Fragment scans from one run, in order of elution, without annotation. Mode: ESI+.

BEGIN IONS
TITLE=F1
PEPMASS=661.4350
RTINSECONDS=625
89.063 100
115.078 35
122.074 33
133.085 28
163.148 30
247.103 34
275.208 33
281.183 27
291.232 35
293.189 35
351.204 38
377.246 41
384.314 63
392.305 29
414.279 29
454.154 46
501.278 38
513.938 28
530.400 32
555.331 30
577.740 27
614.329 46
617.296 39
618.247 29
620.357 28
621.325 49
621.351 49
631.375 30
645.421 32
648.958 30
649.870 28
END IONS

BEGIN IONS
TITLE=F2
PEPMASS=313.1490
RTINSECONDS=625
84.083 17
124.120 13
175.061 12
175.078 31
183.125 14
187.074 15
189.051 15
189.089 43
189.096 14
210.126 21
211.062 15
211.110 100
211.121 48
212.112 20
212.132 15
213.091 10
220.107 21
225.129 20
227.098 16
227.112 83
229.157 12
230.155 10
236.163 16
249.124 14
251.176 12
253.108 18
253.158 12
267.174 18
273.192 11
278.185 19
278.195 48
282.159 15
283.138 13
285.192 21
295.168 19
297.164 13
END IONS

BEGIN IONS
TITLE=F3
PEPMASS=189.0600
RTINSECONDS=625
79.053 7
91.055 9
99.853 4
102.957 5
103.055 7
103.069 5
105.069 63
105.076 33
106.071 7
108.087 6
115.051 28
115.056 32
116.050 5
116.056 5
117.068 19
117.075 7
127.055 34
127.062 8
127.093 5
128.064 100
129.067 92
130.074 28
130.080 71
131.087 5
133.008 5
133.102 5
134.097 9
141.075 6
142.073 15
143.055 4
143.085 39
145.098 4
145.109 6
171.085 15
172.088 4
175.146 7
END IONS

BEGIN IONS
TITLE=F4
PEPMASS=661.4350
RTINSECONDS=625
89.063 52
117.083 38
136.081 41
141.129 43
189.108 60
191.178 59
221.149 70
292.234 100
314.179 41
325.115 38
331.170 40
339.205 65
351.212 60
353.418 52
364.165 59
383.250 49
412.720 38
423.212 41
435.310 38
437.319 48
450.284 41
462.147 41
488.171 40
511.924 38
571.353 43
579.984 44
584.408 81
603.817 37
620.411 71
631.310 57
END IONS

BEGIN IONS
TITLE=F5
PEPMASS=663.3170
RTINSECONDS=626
207.138 100
219.136 52
256.810 48
308.182 48
313.180 62
322.064 42
337.184 42
351.150 58
367.105 50
367.150 46
377.922 44
382.153 66
395.855 96
489.035 42
524.724 56
548.150 42
561.706 46
579.253 68
581.216 52
599.955 42
607.410 44
610.349 54
614.351 56
617.308 42
618.170 60
622.377 76
623.300 48
623.367 56
645.319 56
646.355 76
661.424 46
END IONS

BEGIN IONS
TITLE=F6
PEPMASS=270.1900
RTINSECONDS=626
100.079 23
105.077 29
107.062 32
109.106 17
111.080 16
119.089 13
133.104 13
139.929 17
145.099 16
153.063 13
157.097 16
159.080 14
159.115 29
161.101 15
169.103 13
170.096 28
171.104 100
172.110 46
183.123 15
185.128 51
187.106 18
187.114 46
187.146 15
199.142 29
200.138 13
202.080 13
207.116 24
211.150 15
212.110 29
213.130 15
215.022 13
222.147 15
226.151 14
239.284 19
242.201 21
270.193 15
END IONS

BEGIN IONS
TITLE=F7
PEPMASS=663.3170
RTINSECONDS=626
101.064 38
119.049 38
121.108 35
193.129 84
211.120 37
239.147 40
241.085 40
269.155 54
283.215 43
285.198 44
296.168 42
296.179 35
297.185 41
311.156 37
314.179 38
315.167 63
361.279 43
367.355 100
374.264 57
379.194 46
404.326 43
437.320 46
457.176 46
491.351 44
531.085 38
547.251 38
548.934 40
592.245 46
601.195 43
605.403 38
617.214 73
618.330 48
621.397 56
623.179 38
629.350 51
660.197 43
END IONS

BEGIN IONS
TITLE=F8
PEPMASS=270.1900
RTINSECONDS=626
67.058 24
96.100 19
107.087 23
108.984 19
109.097 20
109.103 50
116.061 66
147.118 38
155.079 20
159.080 41
161.062 23
167.082 23
171.103 100
172.081 24
172.088 24
172.108 29
172.131 28
173.130 22
184.063 19
184.110 22
186.099 20
186.107 21
187.104 40
189.092 20
189.169 46
196.119 19
197.128 20
199.139 45
200.129 25
209.095 21
215.039 25
227.076 22
227.085 30
241.089 21
241.107 57
253.097 19
END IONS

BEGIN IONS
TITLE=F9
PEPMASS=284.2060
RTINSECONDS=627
60.081 20
117.068 29
143.087 25
145.099 20
155.097 30
159.079 26
159.120 20
161.052 21
163.111 20
163.120 34
171.085 97
175.075 22
176.141 23
178.070 23
183.081 38
183.122 34
184.112 40
185.124 100
185.135 23
200.130 22
201.038 23
201.094 41
203.110 35
210.103 29
212.122 50
213.120 43
213.129 22
213.150 21
214.106 38
218.103 24
224.235 21
226.162 34
241.071 24
244.132 26
266.191 34
267.202 21
END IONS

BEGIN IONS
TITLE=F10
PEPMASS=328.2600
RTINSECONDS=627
61.034 14
69.065 14
97.099 39
100.112 14
111.006 18
129.071 14
139.004 100
147.094 22
167.990 16
174.990 23
187.110 39
189.061 15
191.110 26
197.095 36
202.151 16
209.089 19
209.147 15
211.118 17
213.057 29
213.092 15
225.099 55
230.189 18
239.115 27
243.105 39
254.163 15
255.107 23
269.195 54
271.120 18
283.175 18
287.079 18
287.237 52
288.235 14
310.261 15
312.189 31
324.278 28
328.256 27
END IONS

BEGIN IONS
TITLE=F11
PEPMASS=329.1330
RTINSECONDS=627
91.061 9
111.001 8
111.010 45
121.127 8
129.014 24
129.024 24
139.001 21
139.008 31
156.098 10
157.105 15
181.113 9
191.061 11
209.103 17
210.105 12
211.114 28
213.130 9
220.138 8
223.169 11
225.095 19
227.124 13
228.146 10
243.100 44
243.109 37
247.154 8
251.114 10
251.175 12
255.050 8
265.167 9
269.188 100
269.203 15
270.195 9
283.167 20
312.092 9
312.234 8
312.282 9
315.118 19
END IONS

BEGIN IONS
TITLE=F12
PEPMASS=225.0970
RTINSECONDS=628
97.905 8
98.963 29
99.973 29
101.951 45
141.071 8
142.908 8
143.045 7
152.065 9
153.067 10
153.076 12
156.083 12
165.071 20
166.082 10
167.086 14
168.096 11
169.100 34
169.111 10
170.093 7
180.095 8
181.068 11
181.098 12
182.105 11
183.086 8
192.089 11
192.098 18
195.081 100
196.082 18
197.091 7
197.106 22
197.130 8
199.115 7
207.112 11
210.066 8
210.098 32
210.111 53
211.111 14
END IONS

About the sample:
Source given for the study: cover crops
Preparation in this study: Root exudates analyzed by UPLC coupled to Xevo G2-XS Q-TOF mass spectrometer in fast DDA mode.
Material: root exudate
Project: CoverCrop RootExudates LCMS/MS DDA
Accession: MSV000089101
